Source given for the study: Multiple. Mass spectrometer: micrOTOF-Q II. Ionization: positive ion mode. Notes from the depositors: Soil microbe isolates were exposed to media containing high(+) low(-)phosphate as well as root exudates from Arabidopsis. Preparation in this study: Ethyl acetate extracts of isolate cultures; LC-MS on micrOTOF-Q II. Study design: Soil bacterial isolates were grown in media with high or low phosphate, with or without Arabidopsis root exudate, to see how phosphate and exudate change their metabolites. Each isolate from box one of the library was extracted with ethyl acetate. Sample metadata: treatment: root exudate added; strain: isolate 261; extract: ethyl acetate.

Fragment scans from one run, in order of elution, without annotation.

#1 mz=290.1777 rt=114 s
123.1123 / 116 | 143.0925 / 193 | 145.0462 / 581 | 162.0876 / 43 | 184.1314 / 105 | 193.1393 / 223 | 202.1069 / 999 | 203.1128 / 179 | 206.1458 / 74 | 228.1229 / 79 | 243.1459 / 54 | 245.1544 / 151 | 264.9143 / 34 | 278.9162 / 51 | 284.1759 / 67

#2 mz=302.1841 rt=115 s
123.1088 / 369 | 145.0456 / 667 | 146.0500 / 82 | 159.0605 / 270 | 162.0711 / 112 | 165.1083 / 66 | 169.0972 / 47 | 184.1572 / 82 | 193.1405 / 247 | 194.9314 / 52 | 202.1050 / 999 | 203.1167 / 172 | 209.8724 / 60 | 216.1248 / 553 | 217.1326 / 69 | 218.1229 / 47 | 227.8857 / 77 | 228.1220 / 52 | 243.1407 / 81 | 263.9060 / 99 | 266.9471 / 49 | 284.1838 / 92

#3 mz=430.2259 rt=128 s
123.1102 / 133 | 145.0425 / 37 | 159.0597 / 151 | 160.0679 / 57 | 163.0706 / 36 | 176.0896 / 38 | 184.1328 / 36 | 202.1051 / 32 | 216.1235 / 999 | 217.1260 / 118 | 242.1465 / 50 | 264.8730 / 32 | 279.1179 / 32 | 284.1891 / 36 | 285.1856 / 67 | 287.1953 / 32 | 288.8769 / 33 | 296.8799 / 33 | 298.2173 / 31 | 303.8291 / 41 | 314.1493 / 35 | 327.2298 / 62 | 328.8941 / 47 | 333.1973 / 40 | 353.3808 / 33 | 356.8525 / 32 | 369.8298 / 33 | 371.4006 / 31

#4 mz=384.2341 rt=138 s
123.1122 / 29 | 178.1159 / 321 | 183.1431 / 43 | 196.1274 / 49 | 202.1055 / 35 | 203.1173 / 36 | 205.1307 / 999 | 206.1337 / 129 | 223.1501 / 40 | 233.9013 / 26 | 245.1482 / 40 | 277.8952 / 26 | 284.6844 / 23 | 286.8776 / 22 | 301.3681 / 26 | 308.3245 / 25 | 312.8634 / 46 | 322.3839 / 23 | 338.3379 / 27 | 343.8716 / 27 | 367.2616 / 40

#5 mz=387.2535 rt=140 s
178.1184 / 220 | 179.1217 / 37 | 196.1284 / 32 | 205.1312 / 999 | 206.1340 / 116 | 223.1419 / 28

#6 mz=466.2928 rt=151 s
209.1267 / 26 | 213.1586 / 33 | 227.1452 / 50 | 293.2242 / 24 | 295.2300 / 37 | 309.2514 / 37 | 318.2020 / 27 | 319.2369 / 244 | 320.2409 / 82 | 337.2495 / 567 | 338.2555 / 149 | 339.2553 / 28 | 412.2820 / 999 | 413.2827 / 328 | 414.2851 / 39 | 430.2903 / 66 | 431.2925 / 24

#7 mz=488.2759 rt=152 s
227.1502 / 60 | 263.1732 / 60 | 284.1808 / 61 | 319.2437 / 181 | 320.2440 / 134 | 337.2513 / 539 | 338.2527 / 114 | 392.8226 / 134 | 412.2823 / 777 | 413.2680 / 999 | 414.2676 / 190 | 428.8528 / 118 | 431.2776 / 107 | 434.2553 / 81 | 442.2655 / 68 | 446.8587 / 62 | 452.2624 / 75 | 468.2401 / 112 | 470.2847 / 892 | 471.2883 / 309 | 472.2764 / 85 | 486.2498 / 351

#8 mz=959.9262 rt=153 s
320.2336 / 47 | 337.2505 / 88 | 412.2832 / 210 | 413.2704 / 96 | 414.2747 / 49 | 430.2883 / 43 | 470.2764 / 60 | 470.7573 / 63 | 471.2832 / 53 | 478.2594 / 41 | 478.7837 / 65 | 486.2561 / 65 | 487.2603 / 141 | 488.2958 / 859 | 489.2987 / 605 | 490.3004 / 469 | 491.3019 / 115 | 496.2641 / 109 | 496.7770 / 93 | 497.2894 / 44 | 504.2582 / 999 | 505.2569 / 268 | 506.2608 / 52 | 510.2769 / 78 | 511.2777 / 82 | 522.2546 / 121 | 523.2537 / 49 | 524.2234 / 52

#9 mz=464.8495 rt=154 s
147.1121 / 23 | 157.0966 / 29 | 158.0782 / 50 | 159.1120 / 49 | 199.1461 / 57 | 201.1625 / 24 | 209.1319 / 58 | 211.1453 / 28 | 213.1612 / 78 | 225.1622 / 31 | 227.1484 / 81 | 229.1550 / 33 | 239.1741 / 25 | 277.1927 / 22 | 293.2260 / 47 | 295.2357 / 59 | 304.1942 / 27 | 309.2531 / 35 | 318.2087 / 24 | 319.2404 / 289 | 320.2465 / 51 | 337.2516 / 671 | 338.2557 / 158 | 412.2839 / 999 | 413.2858 / 189 | 430.2929 / 51

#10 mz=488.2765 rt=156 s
185.0889 / 216 | 285.1786 / 211 | 292.8412 / 191 | 314.8595 / 451 | 321.9025 / 245 | 324.8422 / 191 | 332.8627 / 284 | 335.8440 / 211 | 337.2617 / 348 | 350.8653 / 279 | 356.8646 / 216 | 365.7830 / 240 | 368.8951 / 279 | 374.8228 / 279 | 379.8639 / 191 | 386.9089 / 206 | 389.8308 / 225 | 392.8374 / 593 | 410.8460 / 333 | 411.8450 / 206 | 413.2703 / 847 | 428.8546 / 867 | 429.8582 / 304 | 446.8617 / 475 | 447.8596 / 206 | 448.8608 / 299 | 470.2855 / 999 | 471.2961 / 343

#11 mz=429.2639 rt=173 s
184.9656 / 841 | 270.3057 / 500 | 285.1845 / 407 | 286.0318 / 578 | 296.9221 / 578 | 300.8745 / 565 | 312.8392 / 434 | 320.8645 / 434 | 328.8727 / 486 | 336.9106 / 578 | 338.8882 / 447 | 343.8701 / 512 | 345.8116 / 565 | 358.8583 / 460 | 366.8853 / 447 | 368.8529 / 512 | 387.2300 / 999

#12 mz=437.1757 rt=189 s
261.0805 / 50 | 263.0190 / 44 | 279.0929 / 60 | 287.0166 / 37 | 291.1280 / 31 | 297.0957 / 67 | 301.1086 / 21 | 303.1154 / 40 | 305.0279 / 42 | 307.0277 / 29 | 309.1815 / 31 | 315.1102 / 33 | 317.1431 / 714 | 318.1455 / 105 | 335.1522 / 999 | 336.1576 / 201 | 337.1516 / 85 | 339.1459 / 26 | 340.3096 / 23 | 353.1629 / 670 | 354.1690 / 151 | 355.1530 / 33 | 359.8692 / 24 | 401.2407 / 25 | 405.1672 / 38 | 434.2495 / 28 | 435.1927 / 30
